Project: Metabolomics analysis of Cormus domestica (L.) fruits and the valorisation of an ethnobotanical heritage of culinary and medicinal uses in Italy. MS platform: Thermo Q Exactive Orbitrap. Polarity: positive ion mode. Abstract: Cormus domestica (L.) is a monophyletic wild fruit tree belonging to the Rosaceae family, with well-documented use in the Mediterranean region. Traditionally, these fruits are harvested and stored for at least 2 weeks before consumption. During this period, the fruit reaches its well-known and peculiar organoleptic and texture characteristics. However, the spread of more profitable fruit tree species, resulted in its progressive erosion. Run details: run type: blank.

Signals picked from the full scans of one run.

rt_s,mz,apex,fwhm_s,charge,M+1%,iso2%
164,116.9857,6.5e6,133,-,-,-
169,122.0962,5.4e6,49,-,-,-
170,116.9858,7.5e6,4,-,-,-
171,130.1589,2.6e7,16,-,-,-
174,116.9857,7.6e6,2,-,-,-
177,116.9857,7.8e6,4,-,-,-
180,116.9857,7.9e6,2,-,-,-
183,116.9858,8.4e6,3,-,-,-
185,116.9858,8.3e6,2,-,-,-
188,116.9857,8.9e6,4,-,-,-
192,130.1589,2.9e7,16,-,-,-
192,116.9857,9.2e6,2,-,-,-
198,116.9858,9.9e6,3,-,-,-
198,134.9963,6.1e6,18,-,-,-
203,130.1589,3.0e7,12,-,-,-
203,116.9857,1.1e7,4,-,-,-
206,130.1589,3.2e7,2,-,-,-
211,130.1589,2.8e7,2,-,-,-
213,130.1589,3.5e7,1,-,-,-
214,130.1589,3.5e7,3,-,-,-
215,116.9858,1.1e7,16,-,-,-
218,134.9963,6.3e6,28,-,-,-
219,130.1589,3.5e7,6,-,-,-
223,130.1589,3.5e7,2,-,-,-
224,130.1588,3.0e7,3,-,-,-
224,116.9857,1.2e7,6,-,-,-
228,116.9857,1.2e7,5,-,-,-
228,134.9962,6.7e6,3,-,-,-
231,130.1589,3.6e7,6,-,-,-
232,134.9962,6.5e6,6,-,-,-
233,130.1588,3.7e7,4,1,9,-
233,116.9857,1.3e7,3,-,-,-
236,116.9857,1.3e7,3,-,-,-
237,130.1589,3.8e7,2,-,-,-
237,134.9962,6.1e6,2,-,-,-
239,116.9858,1.3e7,6,-,-,-
239,130.1589,3.6e7,4,-,-,-
243,116.9857,1.3e7,2,-,-,-
249,130.1589,3.0e7,4,-,-,-
250,116.9858,1.4e7,6,-,-,-
253,130.1589,3.1e7,8,-,-,-
255,116.9858,1.4e7,5,-,-,-
258,134.9963,7.1e6,24,-,-,-
261,116.9858,1.5e7,2,-,-,-
263,116.9858,1.4e7,2,-,-,-
265,134.9963,6.7e6,7,-,-,-
270,116.9858,1.5e7,7,-,-,-
270,125.0387,3.0e6,303,-,-,-
276,207.0989,4.5e6,18,1,12,-
277,209.1146,9.8e6,18,1,12,-
277,134.9963,6.9e6,21,-,-,-
278,116.9858,1.7e7,10,-,-,-
280,215.1251,3.3e6,20,1,10,-
282,116.9858,1.6e7,2,-,-,-
283,116.9858,1.7e7,3,-,-,-
290,129.0520,7.0e6,519,-,-,-
291,134.9963,6.6e6,10,-,-,-
291,136.9894,2.7e6,274,-,-,-
296,116.9858,1.8e7,11,-,-,-
298,116.9858,1.7e7,4,-,-,-
299,170.1173,3.0e6,3,1,11,-
299,210.1097,2.7e6,3,-,-,-
303,116.9858,1.8e7,4,-,-,-
305,116.9857,1.8e7,2,-,-,-
305,257.0418,4.1e6,10,-,-,-
306,236.1128,2.9e7,9,1,10,1
306,264.1439,8.0e6,10,1,12,-
306,241.0681,6.0e7,10,1,9,1
306,159.0650,3.1e7,10,1,8,1
308,116.9857,1.8e7,2,-,-,-
313,130.1589,2.8e7,65,-,-,-
313,116.9858,1.9e7,5,-,-,-
320,116.9858,1.8e7,4,-,-,-
322,196.0026,5.9e6,295,1,5,-
323,116.9858,2.0e7,4,-,-,-
326,116.9858,1.9e7,2,-,-,-
329,116.9858,2.1e7,3,-,-,-
329,237.1094,3.5e6,9,1,12,-
333,116.9858,2.0e7,7,-,-,-
340,162.9913,2.4e6,433,-,-,-
340,116.9858,2.1e7,4,-,-,-
340,229.1408,5.3e6,11,1,11,-
343,130.1589,3.4e7,49,-,-,-
343,116.9858,2.0e7,3,-,-,-
345,116.9858,2.1e7,2,-,-,-
345,195.0988,2.7e6,8,1,10,-
345,109.1010,2.3e6,35,-,-,-
348,116.9858,2.1e7,5,-,-,-
350,163.1326,5.4e6,9,1,9,-
351,273.1669,3.5e6,9,1,13,-
353,116.9857,2.2e7,3,-,-,-
353,185.1146,1.4e7,9,1,9,-
354,116.9857,2.3e7,4,-,-,-
355,257.1356,2.7e6,6,1,11,-
356,123.1166,1.5e7,12,1,9,-
356,169.1221,6.2e6,12,-,-,-
356,107.0854,5.7e6,12,1,10,-
356,151.1115,4.8e6,10,-,-,-
358,223.1302,1.6e7,13,1,11,-
359,116.9858,2.2e7,2,-,-,-
359,172.2057,5.7e6,5,1,12,-
361,116.9857,2.1e7,2,-,-,-
363,242.2838,3.2e6,3,1,18,-
365,116.9857,2.3e7,4,-,-,-
366,116.9857,2.3e7,2,-,-,-
368,116.9857,2.4e7,2,-,-,-
372,116.9858,2.3e7,4,-,-,-
373,257.1356,5.5e6,3,1,11,-
373,211.0938,5.1e6,4,1,9,-
377,149.0120,3.0e7,99,-,-,-
377,126.9813,2.4e6,292,-,-,-
377,130.1589,2.5e7,1,-,-,-
377,116.9858,2.4e7,3,-,-,-
379,116.9858,2.4e7,4,-,-,-
379,177.1272,5.7e6,4,1,13,-
379,217.1197,5.3e6,4,1,14,-
379,159.1166,4.9e6,4,1,12,-
379,235.0938,4.0e6,3,1,11,-
379,191.1428,3.5e6,5,1,12,-
379,213.1121,2.6e6,3,1,12,-
382,116.9858,2.3e7,1,-,-,-
386,116.9858,2.4e7,6,-,-,-
388,211.0937,2.3e6,4,1,10,-
389,130.1589,2.7e7,4,-,-,-
393,116.9858,2.5e7,5,-,-,-
398,130.1589,2.7e7,17,-,-,-
399,299.1099,2.8e6,3,1,13,-
399,116.9858,2.6e7,5,-,-,-
402,173.9847,2.4e6,30,-,-,-
403,116.9857,2.6e7,2,-,-,-
405,116.9858,2.7e7,4,-,-,-
408,367.1360,4.5e6,3,1,16,-
408,195.0989,3.4e6,4,1,10,-
408,155.1064,2.8e6,5,1,12,-
410,116.9858,2.6e7,4,-,-,-
412,134.9963,7.3e6,121,-,-,-
415,116.9857,2.7e7,6,-,-,-
418,116.9857,2.7e7,2,-,-,-
420,116.9857,2.8e7,5,-,-,-
422,87.0439,2.4e7,2,1,4,-
422,250.2010,1.8e7,3,1,13,-
423,227.1251,3.0e8,3,1,11,1
423,205.1434,8.2e7,3,1,11,1
423,222.1698,2.5e7,3,1,11,-
423,243.0990,3.6e6,3,1,12,-
423,289.0955,2.8e6,3,1,14,-
423,87.0439,2.7e7,2,1,4,-
424,282.2790,2.6e7,45,1,20,2
424,254.2475,2.9e6,39,-,-,-
425,116.9857,2.7e7,3,-,-,-
429,236.0712,2.6e6,4,1,11,-
432,244.2057,4.4e6,3,1,18,-
433,279.1566,2.9e6,4,1,15,-
434,225.1095,1.1e7,3,1,10,-
434,217.1432,5.4e6,3,1,13,-
434,203.1275,3.9e6,3,1,11,-
434,116.9857,2.9e7,8,-,-,-
436,116.9857,2.9e7,1,-,-,-
438,209.1145,3.0e6,5,1,10,-
439,241.1406,4.2e6,4,1,11,-
440,116.9858,2.9e7,3,-,-,-
441,130.1589,3.0e7,63,-,-,-
442,116.9857,3.0e7,4,-,-,-
446,116.9857,3.2e7,8,-,-,-
447,213.1459,4.5e7,3,1,11,-
447,191.1639,7.3e6,3,1,11,-
448,251.1250,2.7e6,3,1,16,-
454,116.9857,3.1e7,2,-,-,-
454,177.0543,4.2e6,3,1,10,-
454,149.0231,4.1e6,3,1,9,-
455,245.0782,1.1e7,3,1,12,-
455,223.0963,3.4e6,3,1,13,-
461,116.9857,3.1e7,10,-,-,-
463,158.1538,4.1e7,3,1,9,-
463,180.1356,1.3e7,3,1,10,-
467,116.9857,3.2e7,3,-,-,-
469,116.9857,3.1e7,2,-,-,-
470,116.9857,2.9e7,2,-,-,-
471,278.0277,2.5e6,3,1,13,9
472,116.9857,3.2e7,1,-,-,-
474,116.9857,3.3e7,3,-,-,-
474,244.1905,3.0e6,3,1,14,-
474,266.1724,2.5e6,3,1,14,-
477,262.0328,3.4e6,3,1,12,9
478,116.9857,3.3e7,2,-,-,-
478,282.2038,8.9e6,3,1,16,-
478,250.1775,7.9e6,4,1,13,-
478,228.1956,7.1e6,4,1,12,-
479,279.0931,6.4e6,3,1,20,-
479,301.0750,3.8e6,3,1,20,-
480,116.9857,3.4e7,6,-,-,-
482,248.1043,3.1e6,3,1,18,-
482,226.1223,2.9e6,3,-,-,-
483,172.1693,1.3e7,3,1,10,-
483,194.1513,3.3e6,3,1,12,-
485,217.1431,2.9e6,4,1,12,-
485,239.1250,5.9e6,4,1,12,-
485,116.9857,3.3e7,2,-,-,-
490,297.1693,2.5e6,3,1,19,-
491,116.9857,3.5e7,5,-,-,-
491,130.1589,3.0e7,175,-,-,-
493,116.9857,3.7e7,3,-,-,-
493,271.1877,6.9e6,4,1,13,-
493,149.9526,3.2e6,268,-,-,-
495,255.1564,7.9e6,3,1,11,-
496,116.9858,3.6e7,2,-,-,-
496,317.1357,4.5e6,3,1,18,-
496,237.1458,2.4e6,4,1,14,-
497,172.1693,2.6e6,4,1,14,-
498,116.9858,3.6e7,3,-,-,-
498,259.0939,2.8e6,3,1,13,-
499,275.1615,3.8e6,3,1,17,-
499,253.1795,2.4e6,3,1,16,-
503,116.9857,3.8e7,2,-,-,-
503,227.2003,1.0e7,3,1,16,-
504,249.1823,1.6e7,3,1,14,-
504,255.1563,6.5e6,4,1,13,-
507,249.1458,7.5e6,3,1,14,-
507,227.1638,2.5e6,3,1,14,-
508,173.9847,2.8e6,260,-,-,-
510,317.1720,2.4e6,3,1,17,-
510,253.1407,8.2e6,3,1,13,-
510,143.1065,4.1e6,3,1,11,-
511,116.9857,3.9e7,1,-,-,-
513,116.9858,3.9e7,3,-,-,-
513,105.0334,3.3e6,3,-,-,-
513,245.1146,9.0e6,3,1,13,-
515,341.1568,6.3e6,3,1,15,-
517,116.9857,4.0e7,4,-,-,-
518,253.1407,8.1e6,3,1,14,-
518,231.1588,3.6e6,3,1,11,-
519,129.1272,2.9e6,3,-,-,-
520,239.1616,4.2e7,4,1,13,1
520,111.1167,3.4e6,4,1,8,-
520,199.1690,4.5e6,3,1,14,-
525,116.9857,4.2e7,4,-,-,-
526,214.2527,1.4e7,3,1,15,-
530,116.9857,4.1e7,5,-,-,-
530,200.2371,1.3e7,3,1,13,-
532,296.2194,3.7e6,3,1,16,-
533,230.2476,4.5e6,3,1,14,-
535,116.9858,4.2e7,5,-,-,-
537,249.1822,3.5e6,3,1,15,-
537,299.1615,3.7e6,2,1,19,-
539,359.2400,8.1e6,2,1,19,-
539,354.2846,5.2e6,2,1,19,-
540,116.9858,4.2e7,1,-,-,-
542,116.9857,4.1e7,3,-,-,-
542,249.1822,4.1e6,3,1,16,-
546,304.2996,7.9e6,3,1,22,-
549,116.9857,4.5e7,7,-,-,-
550,365.1355,2.4e6,3,1,21,-
550,299.1615,4.1e6,2,1,17,-
553,116.9857,4.8e7,4,-,-,-
554,365.2770,6.0e6,3,1,20,-
555,343.2951,4.4e6,3,1,22,-
556,116.9857,4.4e7,2,-,-,-
559,116.9857,4.4e7,3,-,-,-
560,365.1355,9.1e6,4,1,20,4
561,273.1458,4.2e6,3,1,17,-
561,195.1015,4.1e6,3,1,15,-
561,379.2450,2.6e6,3,1,19,-
562,161.0958,3.5e6,5,1,13,-
563,249.1848,1.8e7,2,1,17,-
563,284.2218,2.4e6,2,1,14,-
563,289.1772,1.5e7,3,1,18,-
563,201.0883,2.9e6,3,1,12,-
563,159.1166,2.7e6,3,1,15,-
564,116.9857,4.8e7,2,-,-,-
565,149.0229,3.4e6,1,-,-,-
566,301.1409,8.3e7,3,1,17,2
566,279.1590,3.9e7,3,1,17,2
566,149.0231,1.4e7,2,1,9,-
566,163.0387,4.2e6,3,1,9,-
566,181.0492,3.8e6,3,1,10,-
566,317.1146,2.7e6,3,1,17,-
566,324.2165,2.6e6,3,1,18,-
566,579.2922,2.4e6,2,1,33,-
567,116.9857,4.6e7,4,-,-,-
567,242.2839,2.3e6,3,1,16,-
568,116.9857,4.5e7,2,-,-,-
569,335.1250,9.1e6,3,1,21,-
569,313.1431,2.9e6,3,1,23,-
569,289.1537,1.3e7,3,1,13,-
569,267.1717,9.4e6,3,1,13,-
570,281.1721,7.4e6,3,1,16,-
570,228.2683,3.6e6,3,1,18,-
571,259.1901,2.9e6,3,1,15,-
571,163.0387,1.4e7,3,1,9,-
571,181.0493,1.4e7,3,1,9,-
571,301.1409,2.2e8,3,1,18,2
571,279.1591,9.8e7,3,1,18,2
571,149.0232,4.8e7,2,1,9,-
571,205.0857,1.6e7,3,1,14,-
571,579.2923,1.5e7,2,1,37,8
571,317.1147,6.3e6,3,1,19,7
571,324.2166,6.2e6,3,1,21,-
571,338.2321,3.7e6,3,1,24,-
571,310.2350,3.2e6,3,1,20,-
572,116.9858,5.0e7,3,-,-,-
572,273.1823,1.3e7,3,1,17,-
572,251.2003,6.7e6,2,1,15,-
575,116.9857,4.8e7,4,-,-,-
575,383.2036,2.2e7,3,1,19,3
575,295.1666,7.0e6,3,1,22,-
575,361.2216,2.8e6,3,1,19,-
577,200.2006,3.4e6,3,1,11,-
578,116.9857,4.7e7,2,-,-,-
579,116.9857,4.7e7,3,-,-,-
582,149.0230,2.7e6,2,-,-,-
584,116.9857,5.1e7,5,-,-,-
585,295.1880,4.8e7,2,1,16,-
585,315.1928,2.4e6,3,1,23,-
585,273.2058,1.9e7,2,1,15,-
585,290.2323,4.2e6,2,1,14,-
586,283.1488,4.3e6,2,1,13,-
586,269.2084,7.1e6,3,1,18,-
586,149.0230,3.7e6,4,-,-,-
586,305.1307,3.2e6,3,1,12,-
588,309.2035,3.5e7,2,1,17,2
588,199.1690,7.0e6,2,1,12,-
588,304.2480,3.6e6,3,1,14,-
588,111.1166,3.4e6,2,1,9,-
589,295.1878,1.9e7,3,1,16,-
589,273.2058,4.8e6,3,1,17,-
592,116.9857,4.9e7,4,-,-,-
592,284.3309,2.4e6,3,1,22,-
593,425.2142,2.6e7,2,1,23,4
593,403.2322,4.4e6,2,1,24,-
595,393.3082,2.7e6,3,1,23,-
595,353.2659,5.7e6,2,1,18,-
600,116.9857,4.7e7,3,-,-,-
601,402.3574,4.4e6,3,1,29,-
602,360.3621,7.8e6,3,1,27,4
605,353.2658,4.1e6,3,1,22,-
611,283.2629,2.4e6,3,1,16,-
612,323.2553,4.3e6,3,1,19,-
613,312.3621,3.3e6,3,1,26,-
613,250.2138,2.6e6,3,1,17,-
613,228.2319,2.9e6,3,1,16,-
614,116.9858,5.1e7,18,-,-,-
614,331.2241,2.4e6,3,1,20,-
614,177.9805,3.0e6,49,-,-,-
616,297.2398,2.9e6,4,1,17,-
617,365.2659,1.0e7,3,1,22,-
617,341.2659,7.1e6,4,1,19,-
618,385.2920,1.1e7,4,1,23,3
618,468.3890,2.4e6,5,-,-,-
618,429.3182,1.2e7,4,1,23,5
618,473.3444,7.5e6,5,1,27,5
618,517.3706,4.6e6,5,1,29,-
619,561.3967,3.2e6,5,1,31,-
620,388.3934,2.5e7,3,1,30,4
621,177.9804,3.0e6,8,-,-,-
621,116.9857,5.4e7,2,-,-,-
621,313.1771,2.7e6,3,1,21,-
622,333.2397,1.2e7,7,1,21,2
623,367.2815,8.7e6,4,1,21,-
623,253.2134,2.7e6,2,1,16,-
625,297.2398,1.0e7,2,1,16,-
625,335.2553,1.4e7,2,1,19,-
625,341.2658,6.7e6,2,1,19,-
625,385.2919,4.0e6,2,1,20,-
625,177.9804,3.5e6,5,-,-,-
627,357.2031,2.8e6,3,1,22,-
627,337.2345,1.5e7,2,1,20,2
627,315.2527,2.9e6,3,1,21,-
629,311.2554,7.4e6,4,1,19,-
630,116.9857,5.5e7,12,-,-,-
630,355.2815,2.1e7,3,1,20,2
630,394.3523,3.7e6,4,1,20,-
630,399.3077,2.7e7,3,1,23,4
630,575.4122,5.7e6,5,1,36,7
630,619.4384,3.7e6,5,1,32,9
630,438.3784,3.0e6,5,1,30,-
630,663.4646,2.6e6,5,1,37,-
631,443.3338,2.1e7,3,1,27,4
631,487.3599,1.3e7,5,1,27,5
631,531.3861,8.5e6,5,1,29,6
632,482.4045,3.8e6,5,1,26,-
632,526.4307,3.5e6,5,1,31,-
632,570.4569,2.5e6,5,1,36,-
632,297.2786,3.0e6,2,1,18,-
632,337.2709,8.7e6,2,1,21,-
635,351.2501,2.5e6,3,1,19,-
636,90.9765,1.4e7,42,-,-,-
636,116.9857,5.8e7,3,-,-,-
639,256.2631,8.7e6,3,1,16,-
639,278.2452,7.0e6,2,1,17,-
639,116.9857,5.4e7,2,-,-,-
639,335.2552,1.0e7,2,1,20,-
641,325.2710,4.3e6,5,1,20,-
641,116.9857,5.4e7,1,-,-,-
641,545.4018,3.6e6,5,1,34,-
641,589.4278,2.4e6,5,1,34,-
642,369.2971,1.1e7,3,1,22,3
642,413.3233,1.1e7,3,1,22,4
642,457.3494,9.7e6,5,1,26,4
642,501.3756,5.9e6,5,1,30,5
643,304.2609,1.3e7,3,1,18,-
